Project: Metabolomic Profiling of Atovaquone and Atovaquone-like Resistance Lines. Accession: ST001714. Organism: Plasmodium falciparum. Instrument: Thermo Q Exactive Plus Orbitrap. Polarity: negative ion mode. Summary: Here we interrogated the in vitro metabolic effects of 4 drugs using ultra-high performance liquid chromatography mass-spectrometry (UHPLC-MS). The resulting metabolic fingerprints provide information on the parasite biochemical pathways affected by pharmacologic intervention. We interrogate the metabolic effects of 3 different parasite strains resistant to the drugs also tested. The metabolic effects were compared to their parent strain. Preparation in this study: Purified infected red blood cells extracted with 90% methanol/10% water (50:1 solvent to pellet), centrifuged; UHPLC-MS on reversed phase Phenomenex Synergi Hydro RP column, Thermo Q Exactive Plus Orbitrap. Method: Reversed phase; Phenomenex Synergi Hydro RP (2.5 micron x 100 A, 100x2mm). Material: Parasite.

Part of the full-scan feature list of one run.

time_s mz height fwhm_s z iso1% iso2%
839 181.992 4.9e4 4 - - -
839 196.025 4.6e4 6 - - -
840 153.056 2.9e5 24 - - -
840 337.206 2.1e5 173 - - -
840 248.093 1.0e5 6 - - -
840 197.808 6.3e4 24 - - -
840 328.059 4.9e4 4 - - -
840 238.870 4.8e4 16 - - -
841 163.040 2.7e5 8 - - -
841 255.085 2.2e5 28 - - -
841 200.986 1.3e5 7 - - -
841 296.223 6.7e4 8 - - -
841 192.103 6.6e4 9 - - -
841 166.051 6.1e4 16 - - -
841 279.106 5.6e4 17 - - -
841 209.138 5.2e4 27 - - -
841 253.069 5.2e4 20 - - -
841 264.952 4.9e4 5 - - -
842 335.190 4.7e4 107 - - -
842 199.109 7.4e4 15 - - -
844 415.354 3.0e5 12 1 27 -
844 333.232 5.1e4 30 - - -
845 243.085 7.8e4 9 - - -
845 224.056 5.4e4 8 - - -
845 391.310 2.5e5 12 1 26 -
846 295.077 5.4e4 18 - - -
847 272.223 1.9e5 13 - - -
847 254.103 1.6e5 9 - - -
847 138.056 9.8e4 9 - - -
847 301.250 8.8e4 27 - - -
847 382.258 8.2e4 12 - - -
847 346.224 6.5e4 17 - - -
847 355.333 5.7e4 9 - - -
847 337.227 4.9e4 15 - - -
847 257.101 2.6e5 11 - - -
847 228.093 2.5e5 11 - - -
847 152.039 1.4e5 8 - - -
847 441.109 1.2e5 6 - - -
847 501.428 1.1e5 7 - - -
847 393.307 8.1e4 11 - - -
847 343.174 6.1e4 6 - - -
848 255.121 1.8e5 12 - - -
848 181.064 1.0e5 6 - - -
848 205.043 1.0e5 9 - - -
848 314.197 6.8e4 22 - - -
848 283.116 5.9e4 15 - - -
848 445.365 5.6e4 15 - - -
848 230.064 5.2e4 8 - - -
848 385.080 4.8e4 8 - - -
848 337.125 4.6e4 9 - - -
849 426.022 2.3e5 9 - - -
849 323.148 2.1e5 9 1 16 -
849 191.090 1.6e5 8 - - -
849 251.111 1.4e5 10 - - -
849 454.315 1.1e5 8 - - -
849 395.166 7.9e4 6 - - -
849 319.176 7.5e4 8 - - -
849 250.115 6.6e4 11 - - -
849 321.192 6.1e4 9 - - -
849 329.083 5.8e4 9 - - -
849 265.036 5.7e4 8 - - -
849 269.100 5.2e4 9 - - -
849 190.093 4.9e4 8 - - -
849 309.093 2.7e5 10 - - -
849 432.333 1.8e5 7 1 27 -
849 304.213 1.7e5 9 1 25 -
849 271.116 1.5e5 11 - - -
849 303.076 1.3e5 11 - - -
849 355.162 1.3e5 10 - - -
849 245.120 1.3e5 8 - - -
849 145.069 1.2e5 9 - - -
849 241.075 1.1e5 9 - - -
849 145.098 1.0e5 4 - - -
849 188.098 9.1e4 9 - - -
849 360.239 8.5e4 11 - - -
849 382.227 6.1e4 12 - - -
849 473.359 5.0e4 5 - - -
849 299.167 5.0e4 4 - - -
850 387.287 9.2e4 12 - - -
850 207.105 6.4e4 6 - - -
850 340.213 6.1e4 15 - - -
850 348.256 5.9e4 11 - - -
850 201.040 5.3e4 13 - - -
851 203.046 3.0e5 9 - - -
851 115.076 2.1e5 8 - - -
851 322.216 1.7e5 9 - - -
851 341.158 9.0e4 8 - - -
851 113.061 8.6e4 20 - - -
851 372.239 6.4e4 15 - - -
851 344.197 5.2e4 4 - - -
851 241.108 4.8e4 16 - - -
851 180.030 2.6e5 9 - - -
851 368.242 2.4e5 13 1 20 -
851 244.119 1.0e5 12 - - -
851 245.151 6.6e4 15 - - -
851 279.106 6.0e4 9 - - -
852 385.102 5.3e4 5 - - -
852 140.035 4.9e4 8 - - -
853 364.123 7.6e4 8 - - -
853 326.234 6.8e4 47 - - -
